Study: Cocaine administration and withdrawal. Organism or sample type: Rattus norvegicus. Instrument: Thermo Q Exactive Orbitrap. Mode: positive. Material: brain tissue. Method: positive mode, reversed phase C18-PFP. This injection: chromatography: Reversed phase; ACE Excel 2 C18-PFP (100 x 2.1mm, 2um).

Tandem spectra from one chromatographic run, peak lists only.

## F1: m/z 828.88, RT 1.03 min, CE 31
strong (>30%): 323.93 324.89 486.20 486.93 648.83 810.88
medium (5-30%): 451.13 728.74 765.30 812.00

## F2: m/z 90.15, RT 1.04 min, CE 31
strong (>30%): 61.36 62.13 72.07
medium (5-30%): 73.08 90.04
weak (<5%): 60.21

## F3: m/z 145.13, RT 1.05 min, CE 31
strong (>30%): 85.11 127.04
medium (5-30%): 86.09 99.16
weak (<5%): 103.18

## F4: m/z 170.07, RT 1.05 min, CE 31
strong (>30%): 124.10
medium (5-30%): 153.02

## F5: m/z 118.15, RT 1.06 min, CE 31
strong (>30%): 72.12

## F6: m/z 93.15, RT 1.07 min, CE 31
strong (>30%): 75.12
medium (5-30%): 57.18

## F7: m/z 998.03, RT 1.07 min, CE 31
strong (>30%): 325.06 486.05 486.74 648.79
medium (5-30%): 324.41 648.18 666.65 810.69 828.75
weak (<5%): 504.52

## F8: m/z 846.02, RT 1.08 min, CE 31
strong (>30%): 468.47 648.56 667.14 811.16 814.74 815.67 829.02
medium (5-30%): 357.12 453.11 810.27

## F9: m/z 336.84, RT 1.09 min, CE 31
strong (>30%): 169.18

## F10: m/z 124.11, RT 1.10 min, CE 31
strong (>30%): 124.12
weak (<5%): 68.72 79.02 79.80 81.15 95.04 97.45 106.00 107.16

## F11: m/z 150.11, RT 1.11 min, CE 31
strong (>30%): 104.15 133.04

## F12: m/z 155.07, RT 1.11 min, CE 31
strong (>30%): 108.13 137.09 138.08
medium (5-30%): 107.09 109.18 136.09

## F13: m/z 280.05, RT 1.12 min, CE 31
strong (>30%): 262.14

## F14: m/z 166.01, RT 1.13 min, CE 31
strong (>30%): 148.95

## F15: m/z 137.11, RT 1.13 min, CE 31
strong (>30%): 119.05 137.10
medium (5-30%): 65.07 73.13 81.11 90.10 95.22 108.12 110.20
weak (<5%): 100.10

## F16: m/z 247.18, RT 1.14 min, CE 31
strong (>30%): 114.10 175.16 187.09 188.10 229.23
medium (5-30%): 113.15 115.10 212.17 213.10 230.15

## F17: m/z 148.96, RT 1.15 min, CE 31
strong (>30%): 102.11 130.08 131.09
medium (5-30%): 86.22 103.17 121.07
weak (<5%): 73.12 88.13 107.20 122.11

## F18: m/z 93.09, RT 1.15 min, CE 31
strong (>30%): 75.06
medium (5-30%): 57.17

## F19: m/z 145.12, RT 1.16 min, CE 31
strong (>30%): 85.11 127.08
medium (5-30%): 86.11
weak (<5%): 99.14 103.15

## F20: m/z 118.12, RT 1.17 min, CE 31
strong (>30%): 72.16

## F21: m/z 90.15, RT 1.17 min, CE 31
strong (>30%): 61.89 72.13
medium (5-30%): 60.97
weak (<5%): 57.25 73.13 90.17

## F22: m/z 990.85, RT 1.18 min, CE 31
strong (>30%): 810.46 811.07
medium (5-30%): 486.94 648.45 766.14 827.89 971.97 972.67

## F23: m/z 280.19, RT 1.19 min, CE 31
strong (>30%): 262.11
weak (<5%): 221.22

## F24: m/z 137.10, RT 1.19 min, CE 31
strong (>30%): 81.22 95.05 119.14 137.10
medium (5-30%): 90.05 100.05 101.09 109.07 110.01 120.43

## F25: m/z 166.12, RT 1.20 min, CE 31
strong (>30%): 148.95
medium (5-30%): 120.17
weak (<5%): 123.09 124.15 131.07 138.14 150.10 166.13

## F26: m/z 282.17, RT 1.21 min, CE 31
strong (>30%): 150.11
weak (<5%): 263.14

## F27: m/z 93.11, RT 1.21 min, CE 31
strong (>30%): 75.05
medium (5-30%): 57.17

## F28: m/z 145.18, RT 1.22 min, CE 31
strong (>30%): 85.11 127.07
medium (5-30%): 86.11
weak (<5%): 84.26 99.17 103.11

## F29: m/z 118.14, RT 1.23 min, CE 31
strong (>30%): 72.10

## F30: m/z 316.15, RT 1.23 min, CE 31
strong (>30%): 137.07 154.03
medium (5-30%): 298.12
weak (<5%): 119.13
